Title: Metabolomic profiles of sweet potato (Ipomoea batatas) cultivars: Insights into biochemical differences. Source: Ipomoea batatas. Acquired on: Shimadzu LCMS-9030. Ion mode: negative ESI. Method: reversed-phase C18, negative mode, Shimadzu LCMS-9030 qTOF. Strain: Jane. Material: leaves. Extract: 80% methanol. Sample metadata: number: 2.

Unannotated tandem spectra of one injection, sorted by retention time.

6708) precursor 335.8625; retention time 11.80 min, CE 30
102.9478 <100>
109.3827 <50>

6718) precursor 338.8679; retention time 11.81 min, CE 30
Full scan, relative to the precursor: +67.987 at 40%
102.9485 <100>
130.8891 <42>

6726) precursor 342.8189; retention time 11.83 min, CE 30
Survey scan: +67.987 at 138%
152.8966 <100>

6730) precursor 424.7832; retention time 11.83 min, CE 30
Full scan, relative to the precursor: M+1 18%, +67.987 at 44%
206.8503 <100>

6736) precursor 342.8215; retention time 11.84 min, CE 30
152.8950 <100>
208.8363 <42>

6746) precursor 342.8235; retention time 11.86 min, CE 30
152.8945 <100>
208.8393 <81>

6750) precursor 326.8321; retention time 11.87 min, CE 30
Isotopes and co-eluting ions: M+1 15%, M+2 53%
102.9490 <60>
136.9104 <100>

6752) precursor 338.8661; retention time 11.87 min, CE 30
174.8781 <100>

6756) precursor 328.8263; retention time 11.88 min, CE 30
138.9067 <100>

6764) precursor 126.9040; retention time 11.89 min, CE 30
126.9055 <100>

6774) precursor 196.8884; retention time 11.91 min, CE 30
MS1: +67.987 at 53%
152.8949 <100>

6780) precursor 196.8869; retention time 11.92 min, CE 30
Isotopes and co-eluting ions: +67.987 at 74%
152.8943 <100>

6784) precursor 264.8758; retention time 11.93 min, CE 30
152.8958 <100>

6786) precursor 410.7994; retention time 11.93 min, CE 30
255.7643 <100>

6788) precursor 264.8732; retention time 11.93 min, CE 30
152.8957 <100>

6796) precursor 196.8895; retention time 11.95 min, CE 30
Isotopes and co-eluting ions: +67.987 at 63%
152.8947 <100>

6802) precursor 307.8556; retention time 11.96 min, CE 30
129.8793 <100>
173.8708 <91>

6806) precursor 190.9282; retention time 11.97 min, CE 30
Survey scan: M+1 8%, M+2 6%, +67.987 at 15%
100.9337 <42>
102.9483 <100>

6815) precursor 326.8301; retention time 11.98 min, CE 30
102.9473 <100>

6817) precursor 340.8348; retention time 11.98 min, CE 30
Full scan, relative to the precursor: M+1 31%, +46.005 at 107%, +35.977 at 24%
146.9341 <100>

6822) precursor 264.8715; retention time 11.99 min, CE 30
152.8946 <100>

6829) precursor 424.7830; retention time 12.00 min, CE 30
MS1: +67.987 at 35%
206.8477 <100>

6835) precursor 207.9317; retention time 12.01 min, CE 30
191.7873 <100>

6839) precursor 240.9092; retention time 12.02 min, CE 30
132.9031 <100>
150.9152 <63>

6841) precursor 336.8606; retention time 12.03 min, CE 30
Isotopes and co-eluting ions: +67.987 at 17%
102.9480 <100>

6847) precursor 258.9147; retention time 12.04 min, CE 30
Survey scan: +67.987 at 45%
102.9480 <100>

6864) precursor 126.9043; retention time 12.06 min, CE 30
126.9040 <100>

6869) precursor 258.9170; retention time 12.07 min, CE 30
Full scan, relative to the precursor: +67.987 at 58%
102.9482 <100>

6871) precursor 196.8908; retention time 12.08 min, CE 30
152.8949 <100>

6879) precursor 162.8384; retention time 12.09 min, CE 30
145.8914 <100>

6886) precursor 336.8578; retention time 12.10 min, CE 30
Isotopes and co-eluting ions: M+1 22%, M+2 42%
146.9388 <100>

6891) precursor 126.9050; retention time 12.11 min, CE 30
126.9034 <100>

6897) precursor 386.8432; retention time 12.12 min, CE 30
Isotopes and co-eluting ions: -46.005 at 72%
268.8506 <100>

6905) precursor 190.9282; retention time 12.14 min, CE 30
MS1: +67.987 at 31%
102.9491 <100>

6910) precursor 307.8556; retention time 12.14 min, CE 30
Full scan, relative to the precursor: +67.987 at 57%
129.8805 <100>
173.8692 <39>

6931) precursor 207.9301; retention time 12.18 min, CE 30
123.1153 <100>

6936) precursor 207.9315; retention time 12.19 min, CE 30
101.9395 <100>

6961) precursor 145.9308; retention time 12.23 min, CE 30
111.8045 <100>

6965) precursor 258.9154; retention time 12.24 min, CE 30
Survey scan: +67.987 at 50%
102.9488 <100>

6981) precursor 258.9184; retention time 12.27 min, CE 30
102.9488 <100>

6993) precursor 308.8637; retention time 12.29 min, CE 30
174.8774 <100>

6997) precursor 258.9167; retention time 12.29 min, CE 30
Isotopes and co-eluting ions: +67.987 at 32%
102.9487 <100>

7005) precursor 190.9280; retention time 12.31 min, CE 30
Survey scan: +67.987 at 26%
100.9343 <90>
102.9471 <100>

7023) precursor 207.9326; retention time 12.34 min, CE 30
101.9401 <100>

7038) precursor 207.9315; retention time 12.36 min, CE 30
101.9391 <100>

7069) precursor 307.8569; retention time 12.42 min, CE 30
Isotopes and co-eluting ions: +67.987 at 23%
129.8813 <100>
173.8707 <65>
296.2732 <25>

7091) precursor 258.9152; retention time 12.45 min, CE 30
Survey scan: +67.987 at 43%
102.9479 <100>

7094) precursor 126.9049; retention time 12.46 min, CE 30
126.9063 <100>

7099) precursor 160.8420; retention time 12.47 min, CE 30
160.8384 <100>

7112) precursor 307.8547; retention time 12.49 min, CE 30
225.8676 <100>

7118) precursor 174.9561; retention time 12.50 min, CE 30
156.9472 <100>

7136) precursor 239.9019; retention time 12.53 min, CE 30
217.0720 <100>

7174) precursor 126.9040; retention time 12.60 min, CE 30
126.9049 <100>

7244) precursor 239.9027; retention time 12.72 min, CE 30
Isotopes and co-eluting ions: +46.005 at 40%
213.5121 <100>

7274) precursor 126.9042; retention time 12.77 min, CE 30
126.9031 <100>

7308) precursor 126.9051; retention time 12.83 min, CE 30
126.9052 <100>

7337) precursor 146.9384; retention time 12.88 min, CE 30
115.6078 <100>

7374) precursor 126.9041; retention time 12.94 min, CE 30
126.9047 <100>
